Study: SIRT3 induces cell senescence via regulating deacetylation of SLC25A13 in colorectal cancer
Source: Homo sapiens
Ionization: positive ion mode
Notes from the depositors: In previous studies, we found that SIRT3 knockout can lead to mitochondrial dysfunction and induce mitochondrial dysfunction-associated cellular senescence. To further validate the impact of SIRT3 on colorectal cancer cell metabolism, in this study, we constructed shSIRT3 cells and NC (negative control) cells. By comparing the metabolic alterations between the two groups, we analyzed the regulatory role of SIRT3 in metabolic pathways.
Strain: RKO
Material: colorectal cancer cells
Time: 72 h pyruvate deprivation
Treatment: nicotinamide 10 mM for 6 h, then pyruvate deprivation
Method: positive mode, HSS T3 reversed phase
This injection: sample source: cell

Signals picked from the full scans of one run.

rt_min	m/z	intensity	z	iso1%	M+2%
7.88	142.9585	4.8e5	-	-	-
7.88	140.9611	4.4e5	-	-	-
7.88	211.9397	4.2e5	-	-	-
7.88	100.9319	3.9e5	-	-	-
7.90	158.9607	4.5e6	1	4	-
7.90	128.9504	2.3e6	-	-	-
7.90	130.9660	1.2e6	-	-	-
7.90	131.9293	9.5e5	-	-	-
7.90	157.9732	8.2e5	-	-	-
7.90	223.9874	7.9e5	-	-	-
7.90	97.9688	7.3e5	-	-	-
7.90	172.9556	6.7e5	-	-	-
7.90	219.0179	6.6e5	-	-	-
7.90	161.9689	5.9e5	-	-	-
7.90	118.9671	5.3e5	-	-	-
7.90	164.9474	5.3e5	-	-	-
7.90	115.0751	5.2e5	-	-	-
7.90	259.8931	3.8e5	-	-	-
7.90	282.9091	3.4e5	-	-	-
7.91	201.0074	2.0e6	-	-	-
7.91	142.0970	9.1e5	-	-	-
7.91	146.9607	7.5e5	-	-	-
7.93	114.0732	1.6e6	-	-	-
7.94	331.2826	4.0e5	-	-	-
7.96	85.0287	2.7e6	-	-	-
7.96	124.0390	1.6e6	-	-	-
7.96	140.0700	6.6e5	-	-	-
7.96	139.0384	6.3e5	-	-	-
7.97	101.0597	1.8e6	-	-	-
7.97	176.9711	1.0e6	-	-	-
7.97	97.1013	1.0e6	-	-	-
7.97	100.0839	9.5e5	-	-	-
7.97	405.0074	9.4e5	-	-	-
7.97	163.9395	9.2e5	-	-	-
7.99	186.9555	1.8e6	-	-	-
8.02	307.0819	5.0e6	2	22	-
8.02	110.0348	3.7e6	-	-	-
8.02	222.1115	2.7e6	-	-	-
8.02	392.1103	2.3e6	-	-	-
8.02	245.6279	2.2e6	-	-	-
8.02	373.1027	2.2e6	-	-	-
8.02	80.0498	1.9e6	-	-	-
8.02	371.6028	1.8e6	-	-	-
8.02	182.0805	1.7e6	-	-	-
8.02	302.0937	1.7e6	-	-	-
8.02	251.6154	1.6e6	-	-	-
8.02	389.1648	1.5e6	-	-	-
8.02	246.1293	1.5e6	-	-	-
8.02	335.0947	1.5e6	-	-	-
8.02	378.0791	1.3e6	-	-	-
8.02	164.0560	1.3e6	-	-	-
8.02	128.0451	1.2e6	-	-	-
8.02	204.1222	9.8e5	-	-	-
8.02	397.2540	8.9e5	-	-	-
8.02	305.5820	7.9e5	-	-	-
8.02	126.0659	5.6e5	-	-	-
8.02	239.1482	4.9e5	-	-	-
8.02	264.1492	4.6e5	-	-	-
8.02	287.1053	3.9e5	-	-	-
8.03	281.0980	6.0e6	1	14	-
8.03	153.0531	5.8e6	-	-	-
8.03	270.1436	5.6e6	1	16	-
8.03	304.1489	5.0e6	1	8	-
8.03	164.0925	4.9e6	-	-	-
8.03	253.0920	4.9e6	-	-	-
8.03	285.0945	4.8e6	-	-	-
8.03	489.1741	4.1e6	-	-	-
8.03	380.1103	4.0e6	-	-	-
8.03	135.0297	3.9e6	-	-	-
8.03	472.2382	3.7e6	-	-	-
8.03	355.1343	3.5e6	-	-	-
8.03	308.0898	3.2e6	-	-	-
8.03	475.1588	3.0e6	-	-	-
8.03	253.5712	2.6e6	-	-	-
8.03	238.0921	2.6e6	-	-	-
8.03	262.1638	2.6e6	-	-	-
8.03	207.6384	2.5e6	-	-	-
8.03	384.0876	2.4e6	-	-	-
8.03	343.0924	2.4e6	-	-	-
8.03	520.1880	2.3e6	-	-	-
8.03	342.1643	2.3e6	-	-	-
8.03	189.1226	2.2e6	-	-	-
8.03	218.1377	2.2e6	-	-	-
8.03	270.0837	2.1e6	-	-	-
8.03	119.0350	1.9e6	-	-	-
8.03	364.0635	1.9e6	-	-	-
8.03	466.1106	1.9e6	-	-	-
8.03	376.1002	1.9e6	-	-	-
8.03	364.1152	1.8e6	-	-	-
8.03	314.1695	1.8e6	-	-	-
8.03	371.1907	1.8e6	-	-	-
8.03	179.1278	1.7e6	-	-	-
8.03	341.1799	1.7e6	-	-	-
8.03	373.2062	1.7e6	-	-	-
8.03	330.0583	1.7e6	-	-	-
8.03	471.1384	1.6e6	-	-	-
8.03	401.2123	1.5e6	-	-	-
8.03	178.0715	1.5e6	-	-	-
8.03	150.0578	1.4e6	-	-	-
8.03	342.1026	1.4e6	-	-	-
8.03	578.2535	1.4e6	-	-	-
8.03	399.1857	1.3e6	-	-	-
8.03	327.1648	1.3e6	-	-	-
8.03	300.1540	1.2e6	-	-	-
8.03	430.2274	1.2e6	-	-	-
8.03	213.1225	1.2e6	-	-	-
8.03	206.0665	1.1e6	-	-	-
8.03	325.1237	1.1e6	-	-	-
8.03	332.1800	1.1e6	-	-	-
8.03	221.6413	1.1e6	-	-	-
8.03	108.0807	1.0e6	-	-	-
8.03	398.2011	9.9e5	-	-	-
8.03	212.1203	9.9e5	-	-	-
8.03	244.1647	9.7e5	-	-	-
8.03	456.2067	9.3e5	-	-	-
8.03	556.1350	9.3e5	-	-	-
8.03	613.1558	9.1e5	-	-	-
8.03	384.1856	8.8e5	-	-	-
8.03	458.2214	8.7e5	-	-	-
8.03	469.1041	8.2e5	-	-	-
8.03	223.0929	8.1e5	-	-	-
8.03	460.2379	8.1e5	-	-	-
8.03	249.1567	7.5e5	-	-	-
8.03	236.6409	7.4e5	-	-	-
8.03	131.0528	7.3e5	-	-	-
8.03	389.2011	7.1e5	-	-	-
8.03	193.1308	6.7e5	-	-	-
8.03	366.1313	6.4e5	-	-	-
8.03	135.0436	6.2e5	-	-	-
8.03	150.0544	6.1e5	-	-	-
8.05	132.1015	5.4e6	-	-	-
8.05	282.1185	5.3e6	-	-	-
8.05	166.0716	4.4e6	-	-	-
8.05	614.2751	4.1e6	-	-	-
8.05	350.0999	3.5e6	-	-	-
8.05	356.1182	2.9e6	-	-	-
8.05	285.0823	2.5e6	-	-	-
8.05	160.0751	2.4e6	-	-	-
8.05	413.1398	2.4e6	-	-	-
8.05	151.0959	2.3e6	-	-	-
8.05	86.0966	2.1e6	-	-	-
8.05	217.1537	1.9e6	-	-	-
8.05	334.1593	1.8e6	-	-	-
8.05	253.1173	1.7e6	-	-	-
8.05	173.0778	1.6e6	-	-	-
8.05	329.1805	1.4e6	-	-	-
8.05	385.1699	1.2e6	-	-	-
8.05	357.2115	1.2e6	-	-	-
8.05	360.1050	1.2e6	-	-	-
8.05	375.1859	1.0e6	-	-	-
8.05	215.1381	9.8e5	-	-	-
8.05	296.0977	8.2e5	-	-	-
8.05	199.1070	7.1e5	-	-	-
8.05	290.1696	6.8e5	-	-	-
8.05	419.1751	5.9e5	-	-	-
8.06	297.1068	5.9e6	-	-	-
8.06	208.1324	3.9e6	-	-	-
8.06	216.1949	3.7e6	-	-	-
8.06	460.1915	2.6e6	-	-	-
8.06	172.0597	2.2e6	-	-	-
8.06	259.0913	2.1e6	-	-	-
8.06	241.0736	1.3e6	-	-	-
8.06	407.2271	1.3e6	-	-	-
8.06	568.1353	1.3e6	-	-	-
8.06	348.1751	1.2e6	-	-	-
8.06	390.1851	1.2e6	-	-	-
8.06	316.1852	1.0e6	-	-	-
8.06	99.5124	9.9e5	-	-	-
8.06	387.1856	6.3e5	-	-	-
8.06	346.1957	6.3e5	-	-	-
8.06	317.1805	4.8e5	-	-	-
8.07	272.1592	5.7e6	-	-	-
8.07	283.1023	4.2e6	-	-	-
8.07	283.5997	3.6e6	-	-	-
8.07	209.0911	2.4e6	-	-	-
8.07	563.5520	1.7e6	-	-	-
8.07	362.1541	1.6e6	-	-	-
8.07	434.1210	1.3e6	-	-	-
8.07	155.1537	1.2e6	-	-	-
8.07	367.1959	1.2e6	-	-	-
8.07	343.1961	1.2e6	-	-	-
8.07	270.1673	1.0e6	-	-	-
8.09	415.2052	4.4e6	-	-	-
8.09	485.3563	3.8e6	-	-	-
8.09	250.1272	3.4e6	-	-	-
8.09	154.0604	2.7e6	-	-	-
8.09	204.0858	2.6e6	-	-	-
8.09	201.1589	1.9e6	-	-	-
8.09	378.0930	1.9e6	-	-	-
8.09	112.0504	1.7e6	-	-	-
8.09	186.1117	1.6e6	-	-	-
8.09	354.1281	8.2e5	-	-	-
8.09	316.1745	5.3e5	-	-	-
8.09	360.2108	4.7e5	-	-	-
8.10	295.1273	5.0e6	-	-	-
8.10	79.0545	4.9e6	-	-	-
8.10	77.0387	4.6e6	-	-	-
8.10	286.1019	4.5e6	-	-	-
8.10	93.0700	4.1e6	-	-	-
8.10	215.0475	3.9e6	-	-	-
